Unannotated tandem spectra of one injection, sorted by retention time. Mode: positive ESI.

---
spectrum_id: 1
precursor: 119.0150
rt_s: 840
mz: [76.933, 96.055, 97.017, 99.013, 100.947, 105.042, 107.016, 107.038, 108.015, 109.017, 111.019, 113.965, 116.024, 116.039]
rel_int: [88, 88, 148, 128, 88, 102, 179, 74, 999, 77, 88, 434, 150, 82]

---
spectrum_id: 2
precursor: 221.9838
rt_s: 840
mz: [97.966, 113.963, 131.991, 139.963, 141.957, 142.963, 159.971, 167.970, 174.990, 176.988, 182.982, 216.986, 217.987, 218.009]
rel_int: [179, 111, 122, 158, 612, 107, 999, 175, 125, 129, 304, 140, 125, 125]

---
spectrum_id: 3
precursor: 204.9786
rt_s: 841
mz: [113.964, 121.964, 122.965, 123.962, 158.970, 163.966, 176.984, 180.984, 181.028, 181.984, 182.978, 183.025, 193.989, 204.977]
rel_int: [271, 412, 218, 267, 310, 306, 844, 383, 349, 999, 262, 485, 276, 558]

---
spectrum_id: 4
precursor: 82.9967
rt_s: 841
mz: [77.997, 78.508]
rel_int: [999, 518]

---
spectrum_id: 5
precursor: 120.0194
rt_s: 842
mz: [88.019, 88.950, 89.963, 94.948, 97.013, 108.014, 109.019, 111.966, 112.982, 113.943, 113.961, 114.021, 117.013, 118.025]
rel_int: [119, 73, 76, 91, 86, 999, 83, 78, 141, 93, 106, 78, 202, 78]

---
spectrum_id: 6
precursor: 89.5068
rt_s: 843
mz: [77.999, 86.007, 87.004]
rel_int: [107, 66, 999]

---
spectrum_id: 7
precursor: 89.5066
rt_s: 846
mz: [77.998, 86.007, 87.004]
rel_int: [112, 44, 999]

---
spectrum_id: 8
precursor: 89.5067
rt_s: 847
mz: [77.998, 86.007, 87.004]
rel_int: [124, 47, 999]

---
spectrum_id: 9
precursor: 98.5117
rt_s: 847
mz: [77.999, 87.004, 88.004, 95.010, 96.009, 97.001]
rel_int: [213, 999, 38, 125, 629, 41]

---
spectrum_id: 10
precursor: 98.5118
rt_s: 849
mz: [77.997, 82.998, 86.005, 87.004, 96.009]
rel_int: [113, 55, 112, 999, 455]

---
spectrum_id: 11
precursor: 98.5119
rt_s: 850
mz: [77.999, 86.007, 87.004, 88.008, 89.009, 95.011, 96.009, 97.007]
rel_int: [226, 109, 999, 32, 63, 63, 387, 77]

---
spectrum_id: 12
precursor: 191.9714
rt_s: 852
mz: [90.950, 132.957, 142.953, 146.980, 149.011, 149.962, 150.935, 150.969, 164.034, 167.947, 173.963, 174.969, 188.007, 191.973]
rel_int: [136, 615, 121, 98, 115, 121, 145, 414, 127, 109, 446, 245, 130, 999]

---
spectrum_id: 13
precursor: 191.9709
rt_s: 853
mz: [132.958, 133.962, 142.952, 144.962, 150.973, 155.978, 156.970, 164.031, 166.977, 167.973, 173.965, 174.978, 179.999, 191.969]
rel_int: [318, 83, 153, 91, 111, 85, 70, 104, 83, 114, 235, 72, 70, 999]

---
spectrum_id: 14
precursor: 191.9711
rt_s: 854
mz: [132.958, 133.971, 146.974, 149.963, 149.981, 150.967, 151.035, 159.041, 165.011, 168.945, 173.957, 174.979, 185.984, 191.970]
rel_int: [755, 171, 174, 99, 134, 221, 99, 99, 110, 131, 192, 154, 128, 999]

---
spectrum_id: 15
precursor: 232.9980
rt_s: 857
mz: [90.946, 150.968, 167.924, 173.960, 173.985, 190.957, 190.989, 191.976, 192.975, 208.977, 209.978, 210.973, 214.985, 233.001]
rel_int: [199, 286, 192, 280, 206, 133, 632, 999, 161, 251, 230, 259, 196, 321]

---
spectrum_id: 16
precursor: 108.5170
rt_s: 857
mz: [77.998, 86.006, 87.004, 95.009, 96.005]
rel_int: [335, 999, 785, 191, 185]

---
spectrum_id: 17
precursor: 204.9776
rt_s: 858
mz: [98.974, 112.988, 115.962, 121.964, 123.016, 132.958, 145.920, 149.965, 158.975, 159.968, 175.977, 176.981, 181.989, 204.981]
rel_int: [109, 116, 102, 113, 120, 360, 116, 203, 298, 160, 291, 999, 243, 276]

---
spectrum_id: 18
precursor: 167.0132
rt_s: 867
mz: [84.959, 89.062, 100.967, 107.007, 108.958, 113.991, 124.088, 125.019, 125.964, 125.986, 126.970, 143.998, 144.983, 162.001]
rel_int: [999, 107, 88, 100, 80, 77, 119, 107, 88, 697, 210, 302, 302, 280]

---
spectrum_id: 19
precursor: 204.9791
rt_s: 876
mz: [98.975, 131.958, 143.993, 145.970, 149.962, 158.012, 158.972, 163.021, 176.984, 177.979, 181.003, 181.996, 183.021, 195.001]
rel_int: [235, 149, 131, 149, 240, 203, 411, 321, 999, 190, 185, 149, 434, 140]

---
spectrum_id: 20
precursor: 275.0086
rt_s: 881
mz: [132.958, 155.976, 171.993, 173.958, 173.982, 191.970, 192.905, 209.981, 214.987, 233.037, 233.980, 234.983, 250.914, 273.161]
rel_int: [555, 291, 126, 280, 314, 999, 122, 681, 432, 115, 543, 272, 149, 142]

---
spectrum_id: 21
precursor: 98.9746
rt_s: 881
mz: [87.004, 87.923, 87.992, 95.008, 96.012, 98.974]
rel_int: [70, 52, 52, 67, 77, 999]

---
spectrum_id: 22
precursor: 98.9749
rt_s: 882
mz: [85.072, 86.995, 87.009, 87.067, 96.008, 98.974]
rel_int: [86, 49, 105, 56, 73, 999]

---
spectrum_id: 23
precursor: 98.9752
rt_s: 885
mz: [87.004, 96.008, 98.975]
rel_int: [128, 96, 999]

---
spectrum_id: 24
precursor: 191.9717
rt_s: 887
mz: [90.945, 132.959, 135.042, 142.952, 150.969, 153.931, 162.969, 167.975, 169.989, 173.960, 174.966, 174.989, 180.002, 191.974]
rel_int: [177, 999, 121, 474, 655, 125, 149, 158, 228, 372, 135, 144, 297, 976]

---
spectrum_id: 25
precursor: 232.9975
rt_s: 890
mz: [130.962, 132.954, 158.007, 162.963, 173.963, 177.994, 181.029, 189.974, 191.972, 193.997, 208.999, 209.985, 210.983, 232.997]
rel_int: [261, 160, 136, 165, 409, 165, 156, 213, 999, 148, 152, 746, 313, 265]

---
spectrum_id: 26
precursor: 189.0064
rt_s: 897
mz: [98.976, 108.958, 116.984, 128.984, 134.013, 146.993, 149.906, 153.008, 161.013, 167.952, 171.966, 179.023, 183.010, 189.005]
rel_int: [999, 145, 618, 254, 151, 218, 188, 170, 151, 164, 381, 339, 170, 321]

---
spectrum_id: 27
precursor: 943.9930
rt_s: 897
mz: [521.166, 523.393, 525.365, 611.669, 736.714, 747.316, 781.737, 796.134, 804.237, 817.353, 824.563, 837.698, 891.704, 943.991]
rel_int: [76, 83, 124, 86, 100, 97, 76, 80, 76, 76, 86, 100, 83, 999]

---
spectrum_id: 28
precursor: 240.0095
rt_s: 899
mz: [90.949, 91.057, 98.976, 116.987, 139.999, 140.996, 155.977, 158.018, 158.994, 159.966, 169.937, 173.982, 177.008, 195.018]
rel_int: [101, 178, 999, 315, 396, 104, 318, 214, 344, 123, 101, 201, 246, 444]

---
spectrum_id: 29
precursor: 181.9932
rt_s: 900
mz: [86.062, 97.969, 98.975, 101.005, 113.963, 116.986, 117.060, 131.975, 139.967, 140.945, 141.959, 145.006, 148.959, 159.967]
rel_int: [82, 999, 482, 103, 464, 188, 91, 212, 106, 94, 623, 147, 91, 235]

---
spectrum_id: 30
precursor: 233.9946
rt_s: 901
mz: [98.974, 116.987, 121.009, 130.966, 132.959, 148.975, 150.968, 173.961, 174.971, 190.993, 191.974, 192.961, 192.990, 209.994]
rel_int: [308, 312, 267, 233, 515, 222, 207, 999, 203, 203, 436, 330, 259, 360]

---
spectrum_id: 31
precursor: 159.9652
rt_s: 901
mz: [86.938, 97.969, 98.975, 102.967, 108.956, 113.023, 115.055, 116.983, 118.964, 133.951, 134.995, 136.954, 137.001, 145.046]
rel_int: [39, 145, 999, 52, 42, 42, 54, 302, 57, 48, 160, 39, 44, 61]

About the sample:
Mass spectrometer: maXis
This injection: run type: blank
Dataset: CalTech murine model autism study
Tags: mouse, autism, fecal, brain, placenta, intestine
